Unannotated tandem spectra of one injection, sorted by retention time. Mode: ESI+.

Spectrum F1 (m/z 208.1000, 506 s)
91.046;23 94.060;32 98.056;100 103.045;32 104.044;26 107.063;25 110.070;44 115.078;28 122.053;30 123.055;25 130.067;67 131.058;29 140.044;55 148.080;32

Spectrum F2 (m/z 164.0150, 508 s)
91.038;45 93.075;43 94.057;32 102.040;30 105.068;100 106.063;59 117.067;40 120.038;23 144.078;50 146.059;35

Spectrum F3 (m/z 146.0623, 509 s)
102.038;20 104.043;16 113.023;100 114.029;17 128.044;33

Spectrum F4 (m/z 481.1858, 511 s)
265.098;6 293.108;15 294.108;5 295.111;6 320.115;11 323.107;6 348.113;15 349.115;15 350.112;5 365.114;6 366.122;100 367.126;25 463.186;5 481.185;81

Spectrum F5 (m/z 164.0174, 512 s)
95.028;12 96.029;9 104.046;12 105.071;100 112.032;14 118.066;21 121.074;25 122.053;45 123.094;20

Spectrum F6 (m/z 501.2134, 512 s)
130.096;9 255.169;8 256.103;5 258.105;6 265.087;6 311.115;10 325.083;5 328.114;5 372.131;100 373.134;23 440.186;10 454.176;8 483.185;8 499.202;6

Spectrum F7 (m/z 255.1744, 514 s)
95.072;11 97.059;29 98.054;18 103.048;7 109.023;9 112.122;9 115.046;10 116.049;9 117.057;10 118.078;9 130.121;100 131.066;7 131.126;15 142.068;7

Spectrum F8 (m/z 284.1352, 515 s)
102.045;1 103.052;16 104.057;2 115.056;1 117.055;2 125.072;2 128.051;2 130.064;100 131.068;11 132.079;4 140.050;1 267.112;12 268.112;3 284.138;7

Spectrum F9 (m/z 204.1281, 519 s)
93.066;43 100.072;43 103.060;41 104.056;43 105.030;100 110.063;40 110.100;41 120.071;55 121.064;42 129.101;39 130.057;55 136.056;56 139.087;40 155.053;83

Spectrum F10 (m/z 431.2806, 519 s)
98.097;5 100.036;11 102.088;100 144.100;7 243.135;6 271.164;42 272.172;8 279.128;10 393.105;5 413.140;5 414.154;7 415.172;9 429.160;7 429.305;14

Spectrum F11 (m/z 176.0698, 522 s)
91.053;7 92.052;2 102.043;9 103.050;42 104.053;9 105.042;3 117.053;5 118.064;32 119.066;10 128.046;2 130.063;100 131.067;11 132.072;2 158.055;2

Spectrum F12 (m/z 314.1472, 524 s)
103.057;7 104.048;7 115.060;8 118.060;11 120.076;9 132.042;8 268.120;9 269.110;9 270.103;9 296.129;34 298.103;12 299.101;10 312.116;14 314.145;100

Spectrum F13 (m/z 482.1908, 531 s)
265.095;19 266.093;8 268.094;15 269.108;9 296.087;18 313.129;10 325.114;74 326.116;13 342.154;8 370.136;100 371.134;15 440.195;14 454.169;7 482.191;12

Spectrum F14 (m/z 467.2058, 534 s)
99.039;6 268.097;3 269.105;5 282.101;29 283.105;13 293.105;4 310.094;8 311.103;17 312.109;7 337.128;3 361.131;2 364.108;3 365.116;2 467.204;100

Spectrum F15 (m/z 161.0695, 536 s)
91.052;12 92.972;10 104.039;38 107.069;46 108.044;33 110.061;36 117.039;21 118.068;34 119.051;48 130.067;12 132.092;30 161.069;100

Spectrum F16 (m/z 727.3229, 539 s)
88.071;6 130.085;88 131.087;6 309.100;1 336.112;9 337.099;11 338.101;3 354.122;10 355.126;3 414.335;1 465.189;1 483.202;100 484.203;46 485.207;9

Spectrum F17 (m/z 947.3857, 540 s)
130.091;3 310.091;3 311.104;5 336.105;4 337.124;4 378.139;15 379.144;10 465.186;100 466.192;97 467.202;36 468.202;16 483.199;26 484.200;14 547.240;5

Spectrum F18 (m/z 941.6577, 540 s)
336.107;2 378.146;2 414.165;2 414.335;88 414.841;2 415.335;100 416.343;31 417.349;7 417.494;2 465.192;19 466.190;4 467.199;2 483.197;16 484.199;4

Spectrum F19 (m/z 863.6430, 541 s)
130.080;2 354.114;1 383.138;1 414.335;100 415.336;56 416.335;11 417.349;2 422.122;1 465.190;5 466.192;2 483.199;10 484.207;4 621.258;1 622.236;1

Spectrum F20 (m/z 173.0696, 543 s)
88.948;22 91.047;100 92.048;36 94.057;19 112.018;20 115.053;42 117.055;53 118.061;59 119.040;45 120.044;39 122.830;46 129.068;73 156.085;52 157.068;58

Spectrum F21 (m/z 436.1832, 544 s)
100.039;1 112.074;2 127.090;2 269.124;3 283.105;1 289.057;2 305.151;2 336.109;1 391.168;5 408.188;100 409.194;21 410.204;4 418.166;2 434.193;3

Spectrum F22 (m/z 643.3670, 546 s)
102.086;9 336.122;6 397.249;7 399.117;6 401.234;49 402.238;12 414.333;59 415.339;19 443.245;12 467.210;5 483.195;8 484.191;5 641.260;6 643.366;100

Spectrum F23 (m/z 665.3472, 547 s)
336.109;8 338.109;8 347.094;8 354.124;7 377.148;10 414.332;22 415.345;11 419.151;6 465.190;8 483.201;58 484.196;11 485.208;6 663.254;7 665.344;100

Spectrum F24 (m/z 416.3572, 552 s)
98.093;38 99.098;3 105.065;4 107.080;3 119.084;2 126.124;5 131.083;2 398.331;3 414.334;100

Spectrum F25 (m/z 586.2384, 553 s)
291.101;3 294.077;3 296.104;3 313.115;12 314.117;3 370.134;3 429.164;12 456.177;9 474.184;100 475.190;26 476.182;4 542.195;3 569.168;4 586.241;6

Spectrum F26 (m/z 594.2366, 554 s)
295.117;25 325.096;20 336.110;29 338.126;23 348.117;16 354.119;18 359.139;27 404.148;22 438.166;14 464.167;15 465.149;100 466.169;14 533.205;29 592.386;43

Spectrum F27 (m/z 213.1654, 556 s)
94.025;100 96.076;16 100.071;39 101.039;14 107.056;17 112.067;28 113.046;14 114.087;37 115.054;42 138.120;16 139.136;11 140.143;76 141.144;17 151.077;10

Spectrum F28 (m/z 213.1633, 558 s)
94.026;100 98.054;17 100.075;22 104.050;7 105.058;9 109.062;7 111.087;10 113.030;13 114.090;34 115.055;20 140.144;83 141.151;6 183.140;7 185.165;8

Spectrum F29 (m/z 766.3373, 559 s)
130.084;11 295.118;1 336.109;6 337.101;7 338.117;4 354.119;5 366.124;1 378.128;4 465.188;9 466.189;3 481.182;2 483.199;100 484.204;35 485.204;7

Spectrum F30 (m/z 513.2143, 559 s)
98.061;15 105.058;17 130.072;45 276.087;18 284.138;62 285.135;23 295.100;18 337.106;37 366.121;100 367.134;29 403.180;17 477.152;16 495.188;15 511.226;22

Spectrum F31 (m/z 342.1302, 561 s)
103.050;10 115.052;4 130.062;7 266.089;3 270.094;3 282.124;7 283.113;6 295.130;5 323.096;7 324.102;6 325.116;5 326.106;4 326.201;4 342.132;100

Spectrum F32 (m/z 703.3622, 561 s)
284.133;11 379.141;5 385.201;9 403.179;5 414.335;16 415.336;5 420.184;6 423.123;5 444.206;15 457.190;6 461.218;6 467.208;5 515.241;4 703.352;100

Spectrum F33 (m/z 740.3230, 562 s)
113.055;1 284.131;1 285.101;17 286.103;4 311.117;3 328.106;44 329.111;9 354.120;6 355.125;1 414.332;3 457.184;100 458.186;34 459.191;5 738.428;1

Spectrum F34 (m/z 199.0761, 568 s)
91.054;41 98.058;31 99.016;16 100.039;17 102.045;19 103.051;100 111.070;17 112.022;17 115.056;23 128.057;40 139.076;15 153.056;18 155.067;20 197.107;20

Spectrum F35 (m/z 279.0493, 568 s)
90.040;31 91.053;34 95.011;66 108.070;49 117.045;29 118.069;43 135.046;36 136.056;29 137.095;38 261.047;100 261.174;30 262.158;57 263.148;33 277.138;49

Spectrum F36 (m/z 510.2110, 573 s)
284.135;7 309.090;17 310.076;23 349.106;8 361.103;17 364.104;40 365.119;14 378.120;21 393.120;27 410.145;22 420.130;17 452.160;10 492.188;11 510.210;100

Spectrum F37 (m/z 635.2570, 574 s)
294.134;10 295.122;64 312.101;11 336.109;16 338.130;59 339.126;22 446.150;41 447.144;12 467.204;100 468.211;22 575.221;30 576.236;15 633.235;13 635.263;28

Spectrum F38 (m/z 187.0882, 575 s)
91.052;51 104.046;33 109.040;41 114.028;17 115.053;41 116.057;18 117.083;30 118.060;100 119.060;18 122.022;17 126.032;27 129.044;18 130.061;24 132.072;19

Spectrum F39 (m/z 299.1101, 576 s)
93.052;7 105.068;7 108.044;6 130.068;6 140.051;5 151.081;5 254.115;12 272.134;11 273.129;6 279.143;20 280.148;16 282.117;26 297.158;100 299.108;65

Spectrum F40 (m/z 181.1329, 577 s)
94.054;66 96.050;39 107.061;38 111.062;41 114.988;67 115.052;43 117.065;45 118.064;31 119.062;100 120.045;44 127.047;36 128.043;37 140.062;32 151.121;73

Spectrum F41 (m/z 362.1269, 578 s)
108.041;6 115.047;6 117.063;9 281.091;5 305.108;6 306.105;10 307.127;6 317.104;11 318.117;11 319.125;25 320.118;11 344.108;10 360.191;9 362.129;100

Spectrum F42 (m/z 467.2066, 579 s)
268.100;2 269.103;1 305.107;2 307.120;1 318.109;1 319.121;31 320.125;7 333.107;2 334.127;2 361.126;1 362.128;100 363.130;26 364.134;4 467.205;7

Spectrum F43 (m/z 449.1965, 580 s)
106.069;9 293.122;12 295.122;9 303.165;26 307.115;10 319.127;53 320.159;11 334.133;12 335.127;10 362.129;100 363.134;40 431.211;9 432.270;14 447.211;28

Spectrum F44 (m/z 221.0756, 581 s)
91.046;13 104.045;18 106.070;9 113.045;11 115.053;100 116.053;14 117.060;14 139.049;32 140.051;57 141.052;20 166.061;24 169.072;16 177.141;10 221.075;44

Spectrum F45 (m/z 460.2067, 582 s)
308.120;2 362.154;2 374.136;2 402.172;1 412.153;2 426.161;3 427.166;2 428.189;1 441.255;2 442.204;3 444.185;3 445.181;2 458.189;4 460.209;100

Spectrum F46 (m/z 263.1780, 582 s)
91.049;100 95.009;60 103.068;9 104.045;17 117.057;15 118.080;13 119.045;12 128.101;57 132.068;19 145.063;9 145.129;20 146.129;9 247.044;11 261.144;21

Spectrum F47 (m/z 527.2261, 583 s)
274.213;11 295.121;33 296.121;13 309.088;12 336.106;17 337.125;9 338.129;31 380.135;71 381.135;19 465.188;100 466.192;28 467.208;13 525.166;9 525.314;7

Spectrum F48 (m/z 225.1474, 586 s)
103.050;40 107.058;19 109.099;70 115.053;100 123.080;51 129.062;32 130.059;40 133.091;22 135.098;24 140.062;21 154.066;79 155.075;41 181.068;21 182.085;63

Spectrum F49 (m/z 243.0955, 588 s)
91.048;10 102.040;8 103.051;100 104.048;25 105.051;4 116.048;31 117.058;4 118.062;28 119.064;4 128.047;4 129.045;3 130.060;12 145.075;12 172.090;3

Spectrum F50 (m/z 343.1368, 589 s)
103.011;8 107.041;6 121.026;19 149.025;17 193.047;4 255.093;6 258.055;4 269.100;4 280.105;5 281.101;100 282.100;18 298.106;7 309.105;8 341.142;10

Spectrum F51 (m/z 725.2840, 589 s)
130.085;8 311.117;15 312.117;3 336.107;3 337.098;3 338.109;2 354.124;42 355.126;9 356.121;2 483.200;100 484.203;41 485.204;6 722.445;8 723.447;9

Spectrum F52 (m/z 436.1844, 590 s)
112.072;2 120.036;2 141.077;2 279.135;2 299.135;1 391.165;6 392.166;1 408.190;100 409.194;24 410.198;2 418.184;4 420.183;2 434.197;3 436.182;15

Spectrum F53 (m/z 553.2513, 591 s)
286.139;16 295.121;63 311.097;14 337.112;18 338.126;80 339.132;19 350.126;13 364.140;100 365.148;29 466.197;28 467.203;45 493.223;50 494.224;29 551.237;17

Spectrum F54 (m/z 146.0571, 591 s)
89.034;43 91.046;87 92.053;28 115.862;9 116.043;20 117.056;34 117.884;6 118.063;100 119.065;51 134.003;6 144.037;14

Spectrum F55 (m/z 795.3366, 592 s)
295.132;9 338.123;45 339.133;24 354.121;8 364.141;89 365.142;36 467.202;22 468.211;8 483.192;13 493.225;21 494.224;18 553.246;100 554.250;68 555.247;20

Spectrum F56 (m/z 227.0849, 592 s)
91.054;39 103.053;100 104.055;22 115.047;39 116.048;32 127.049;21 128.054;25 129.049;20 130.059;28 133.049;20 140.064;22 155.068;33 156.067;21 157.071;63

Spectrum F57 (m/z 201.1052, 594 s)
92.021;21 93.037;24 94.051;40 95.016;21 95.066;18 103.049;53 107.057;100 113.998;22 115.048;42 117.048;17 128.055;34 131.044;20 132.048;28 144.092;20

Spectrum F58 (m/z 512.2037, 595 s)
268.093;9 273.084;5 295.120;6 296.094;8 313.118;15 355.127;30 364.106;5 366.121;9 385.134;5 400.148;100 401.147;29 402.147;7 496.184;5 510.199;16

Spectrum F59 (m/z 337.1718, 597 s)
91.050;100 92.052;14 100.037;21 102.087;98 120.040;17 201.123;12 272.085;14 277.097;14 295.115;14 300.078;35 318.105;16 319.163;95 320.160;20 335.129;27

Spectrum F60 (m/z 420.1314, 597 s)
272.086;46 278.103;32 282.083;35 284.062;40 287.094;33 336.119;40 338.130;39 341.092;31 402.159;40 403.120;34 404.147;35 405.100;42 406.112;27 418.187;100

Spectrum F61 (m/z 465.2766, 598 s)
91.050;9 102.084;7 130.083;6 295.118;13 305.145;11 307.126;6 311.107;6 319.147;50 320.179;10 336.112;15 338.131;16 362.125;100 363.129;23 463.240;6

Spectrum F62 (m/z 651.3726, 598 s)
305.160;21 328.107;23 338.136;17 347.231;58 354.112;20 359.153;20 465.181;17 467.202;41 505.272;38 506.260;25 507.193;18 633.240;19 636.269;100 649.247;20

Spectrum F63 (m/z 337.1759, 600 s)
91.052;59 92.053;21 100.037;17 102.088;100 105.067;18 119.115;13 120.067;13 130.064;24 148.074;15 276.166;10 290.094;10 300.075;21 318.181;31 319.171;61

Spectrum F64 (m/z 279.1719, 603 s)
84.075;5 91.050;100 92.051;12 98.056;2 100.072;2 102.088;70 103.092;8 105.066;2 109.067;2 114.087;3 119.118;3 161.128;15 260.145;4 277.135;2

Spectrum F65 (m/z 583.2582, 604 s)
130.074;16 295.124;60 296.122;22 298.152;53 301.156;28 302.158;31 307.146;16 338.127;56 339.127;17 418.154;14 436.166;22 454.174;100 455.171;23 467.203;17

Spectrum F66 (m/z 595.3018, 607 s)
130.064;35 131.068;3 132.079;3 133.080;1 298.154;100 299.155;16 300.153;3 301.154;1 350.150;1 592.392;1 593.378;2

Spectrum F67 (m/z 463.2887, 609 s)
91.050;6 100.035;11 102.089;15 120.075;3 298.156;6 303.169;100 304.175;18 305.172;3 319.163;12 320.168;5 336.112;7 445.276;4 461.194;2 463.288;32

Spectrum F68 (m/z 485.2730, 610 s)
88.072;3 130.084;12 309.096;2 311.115;34 312.117;12 325.103;2 336.106;3 337.094;3 338.104;3 354.122;72 355.125;24 356.124;4 483.194;7 485.269;100

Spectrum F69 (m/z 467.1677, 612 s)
269.108;9 295.119;39 296.126;8 307.119;30 308.124;9 312.111;6 321.122;8 322.130;7 338.126;67 339.130;14 349.119;7 350.126;100 351.129;30 465.190;51

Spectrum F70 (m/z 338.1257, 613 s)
91.050;14 130.077;13 267.080;11 268.096;20 279.089;10 280.106;12 293.111;22 294.105;9 295.123;100 296.126;14 311.085;10 319.154;10 321.102;9 322.133;9

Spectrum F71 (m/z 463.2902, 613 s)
293.103;3 294.106;2 295.117;3 303.168;4 305.104;2 306.108;4 307.121;35 308.123;7 321.121;10 322.130;9 349.120;10 350.128;100 351.131;22 366.123;3

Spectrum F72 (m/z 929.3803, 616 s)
257.233;1 312.118;2 332.086;1 336.120;1 337.127;1 338.136;2 350.128;53 351.131;22 352.149;2 366.118;2 465.189;100 466.195;61 467.189;24 468.190;4

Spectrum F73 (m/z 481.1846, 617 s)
99.041;6 130.083;7 281.096;6 311.118;8 325.084;17 326.083;4 336.113;4 337.098;4 350.120;4 354.121;18 378.089;6 379.093;5 418.116;4 481.185;100

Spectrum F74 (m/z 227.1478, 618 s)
86.054;36 96.076;11 102.085;11 103.050;48 107.051;15 114.089;100 115.087;22 123.032;12 123.109;13 128.048;19 131.060;13 140.053;11 155.061;12 156.063;24

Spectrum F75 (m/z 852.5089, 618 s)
325.086;6 338.112;4 350.132;20 351.131;7 398.332;4 465.190;42 466.190;16 467.194;8 468.184;4 481.181;11 483.177;4 597.229;5 837.356;4 852.507;100

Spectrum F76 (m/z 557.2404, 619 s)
130.083;4 295.108;4 307.117;6 308.117;8 309.101;5 336.113;21 337.114;5 350.125;11 351.128;5 426.142;4 465.188;100 466.192;27 467.210;6 557.244;4

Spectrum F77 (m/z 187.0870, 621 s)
91.051;65 102.046;18 104.046;42 105.043;19 107.047;30 115.051;59 116.053;25 117.056;57 118.053;35 119.042;100 120.042;74 126.037;14 147.069;15 187.089;100

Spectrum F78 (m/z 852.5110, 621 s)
312.128;13 313.129;11 338.129;9 350.125;21 354.124;12 417.155;10 441.183;19 453.194;9 465.187;46 466.202;9 481.174;8 483.195;70 484.205;21 852.507;100

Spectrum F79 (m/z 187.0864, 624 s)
91.051;76 99.021;21 102.029;21 104.050;47 107.043;20 115.054;44 116.062;20 117.052;24 118.055;45 119.043;66 120.043;100 132.053;20 144.044;35 187.089;97

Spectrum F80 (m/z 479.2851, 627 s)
91.051;16 100.036;12 102.089;49 130.084;68 280.097;12 281.108;17 311.118;12 319.163;100 320.162;12 336.114;21 337.098;39 338.124;21 354.125;85 479.278;49

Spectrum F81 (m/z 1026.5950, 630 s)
467.204;1 560.393;100 561.396;51 562.398;14 563.403;2

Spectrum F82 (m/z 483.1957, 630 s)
88.071;8 130.085;100 131.087;7 280.096;8 281.104;11 309.101;4 311.115;6 336.111;20 337.097;26 338.106;6 354.122;73 355.125;14 378.124;4 483.201;12

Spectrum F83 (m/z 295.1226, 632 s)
110.050;24 120.125;28 121.056;15 128.059;45 250.005;12 267.088;36 267.989;27 268.102;100 269.096;29 277.097;32 279.074;46 280.099;68 281.089;49 281.239;18

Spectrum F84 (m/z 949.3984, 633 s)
130.087;11 336.105;5 338.127;43 339.134;24 340.125;7 378.144;12 465.189;54 466.194;73 467.204;100 468.207;94 469.206;31 483.200;22 484.207;27 485.209;12

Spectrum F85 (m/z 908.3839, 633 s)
130.079;7 313.099;8 314.152;9 338.127;42 339.132;14 442.184;24 443.166;52 443.297;7 444.170;35 445.167;10 445.296;17 446.315;9 467.208;100 468.213;28

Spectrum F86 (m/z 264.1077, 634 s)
91.050;20 94.070;20 97.011;22 99.025;36 101.053;22 102.044;19 103.051;100 104.059;32 116.052;21 130.060;66 138.038;31 141.065;52 246.093;88 247.094;22

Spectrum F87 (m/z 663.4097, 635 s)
130.083;8 295.126;32 296.124;9 303.166;28 304.174;7 338.124;64 339.130;15 345.248;22 361.243;28 467.205;100 468.206;41 469.210;9 503.278;30 663.403;9

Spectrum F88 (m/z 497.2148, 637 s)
130.082;7 294.111;5 295.118;18 296.122;5 321.117;4 322.122;9 323.127;3 338.130;8 339.128;3 350.126;100 351.131;26 352.128;2 368.139;6 497.215;3

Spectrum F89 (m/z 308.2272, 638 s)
94.032;12 105.067;16 106.065;14 122.053;100 123.084;15 136.073;42 157.078;12 228.854;11 272.214;12 277.117;13 281.093;11 290.211;97 291.210;30 292.108;11

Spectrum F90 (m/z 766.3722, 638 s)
130.085;20 131.087;2 295.121;20 296.124;6 338.127;65 339.130;20 340.131;2 467.206;100 468.209;45 469.211;7

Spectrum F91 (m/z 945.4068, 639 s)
102.093;8 130.084;6 144.104;6 338.125;48 339.131;7 404.131;7 465.188;41 467.204;83 468.210;16 479.212;11 480.216;15 481.223;100 482.226;36 483.204;19

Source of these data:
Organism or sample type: Streptomyces fradiae
Instrument: micrOTOF-Q II
Study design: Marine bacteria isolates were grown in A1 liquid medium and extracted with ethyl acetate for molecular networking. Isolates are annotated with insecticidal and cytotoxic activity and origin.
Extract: ethyl acetate
Method: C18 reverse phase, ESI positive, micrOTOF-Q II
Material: bacterial culture extract
Medium: A1 liquid medium
Insecticidal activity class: A
Title: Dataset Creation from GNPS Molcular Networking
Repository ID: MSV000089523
